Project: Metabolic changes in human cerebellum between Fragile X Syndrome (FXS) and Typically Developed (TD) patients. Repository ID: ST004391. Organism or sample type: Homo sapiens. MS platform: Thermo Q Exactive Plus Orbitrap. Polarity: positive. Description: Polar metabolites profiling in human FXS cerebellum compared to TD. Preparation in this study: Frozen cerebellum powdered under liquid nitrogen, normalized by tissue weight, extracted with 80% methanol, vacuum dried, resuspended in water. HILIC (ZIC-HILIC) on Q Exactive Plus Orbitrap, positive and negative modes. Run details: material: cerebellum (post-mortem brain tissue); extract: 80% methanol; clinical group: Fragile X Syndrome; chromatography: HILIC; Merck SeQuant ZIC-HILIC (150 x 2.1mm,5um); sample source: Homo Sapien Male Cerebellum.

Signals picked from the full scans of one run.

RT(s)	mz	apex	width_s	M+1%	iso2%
172	850.784	2.4e4	19	-	-
172	684.202	2.2e4	16	-	-
172	165.102	2.1e4	13	-	-
172	198.185	2.0e4	20	-	-
173	183.113	1.8e5	20	-	-
173	156.042	8.4e4	26	-	-
173	880.831	3.3e4	29	-	-
173	73.077	3.0e4	25	-	-
173	201.160	2.1e4	29	-	-
173	522.597	1.6e4	15	-	-
173	199.011	1.6e4	10	-	-
175	272.258	3.0e4	67	-	-
175	164.136	2.1e4	23	-	-
176	120.102	3.8e4	123	-	-
176	137.025	2.8e4	41	-	-
176	933.508	2.6e4	9	-	-
176	118.069	2.3e4	22	-	-
176	640.587	2.2e4	19	-	-
177	119.086	1.3e5	91	-	-
177	128.954	5.1e4	101	-	-
177	824.768	3.7e4	53	-	-
177	240.142	1.9e4	19	-	-
179	113.112	3.0e4	18	-	-
179	129.066	2.9e4	38	-	-
179	198.124	2.9e4	9	-	-
179	108.081	2.5e4	32	-	-
179	110.097	2.3e4	9	-	-
179	308.279	2.1e4	18	-	-
179	187.131	1.7e4	13	-	-
180	192.069	1.6e5	32	-	-
180	134.081	3.7e4	35	-	-
180	124.076	3.6e4	37	-	-
180	669.622	2.7e4	29	-	-
180	151.087	2.5e4	28	-	-
180	130.106	2.0e4	9	-	-
180	153.102	1.7e4	10	-	-
182	368.131	8.2e4	10	-	-
182	277.118	3.5e4	23	-	-
182	316.175	3.1e4	72	-	-
182	512.416	3.0e4	117	-	-
